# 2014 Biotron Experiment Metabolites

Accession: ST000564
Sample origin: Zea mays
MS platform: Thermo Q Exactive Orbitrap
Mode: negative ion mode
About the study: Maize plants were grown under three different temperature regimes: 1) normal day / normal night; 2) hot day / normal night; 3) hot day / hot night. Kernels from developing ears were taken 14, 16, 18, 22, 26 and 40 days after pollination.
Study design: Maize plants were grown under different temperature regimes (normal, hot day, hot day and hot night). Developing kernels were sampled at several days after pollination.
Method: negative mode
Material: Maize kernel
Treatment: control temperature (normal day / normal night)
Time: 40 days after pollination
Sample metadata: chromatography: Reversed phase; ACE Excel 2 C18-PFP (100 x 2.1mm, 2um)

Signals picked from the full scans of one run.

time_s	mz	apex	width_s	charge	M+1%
509	451.0493	8.3e4	5	1	20
509	159.0660	4.8e4	6	-	-
510	517.0990	8.4e4	7	1	38
510	837.2558	5.1e4	4	1	35
510	111.0085	3.1e4	4	-	-
511	473.1077	6.6e4	8	1	31
511	720.1989	3.6e4	8	1	28
511	407.0976	1.4e5	4	1	19
511	237.0765	6.2e4	3	-	-
511	140.9861	4.2e4	2	-	-
511	265.0534	3.1e4	5	-	-
511	145.0869	6.9e4	5	-	-
511	568.5979	2.9e4	5	-	-
512	343.0853	2.9e4	5	-	-
513	280.0202	3.7e4	3	-	-
513	185.0816	3.0e4	10	-	-
513	636.1358	9.0e4	4	-	-
513	615.0969	6.8e4	8	1	24
513	421.0388	5.2e4	5	-	-
513	326.0254	3.2e4	4	-	-
513	441.1765	2.1e5	4	1	22
513	371.0980	1.5e5	4	1	21
513	597.0843	1.2e5	10	-	-
513	719.1925	9.3e4	15	-	-
513	258.0378	9.1e4	5	-	-
513	608.0900	4.2e4	7	-	-
513	439.0855	3.5e4	4	-	-
513	793.0166	2.9e4	10	-	-
514	630.5881	6.9e4	6	2	60
514	375.0330	4.4e4	6	-	-
514	641.5772	3.6e4	5	-	-
514	443.0208	3.0e4	5	-	-
514	628.0980	1.0e5	6	2	58
514	189.0041	6.1e4	7	-	-
514	657.0402	5.5e4	8	-	-
514	509.1638	3.7e4	4	-	-
514	649.0588	3.5e4	6	-	-
514	597.1010	3.4e4	4	-	-
514	664.0617	9.0e4	8	-	-
514	727.0723	7.2e4	12	1	34
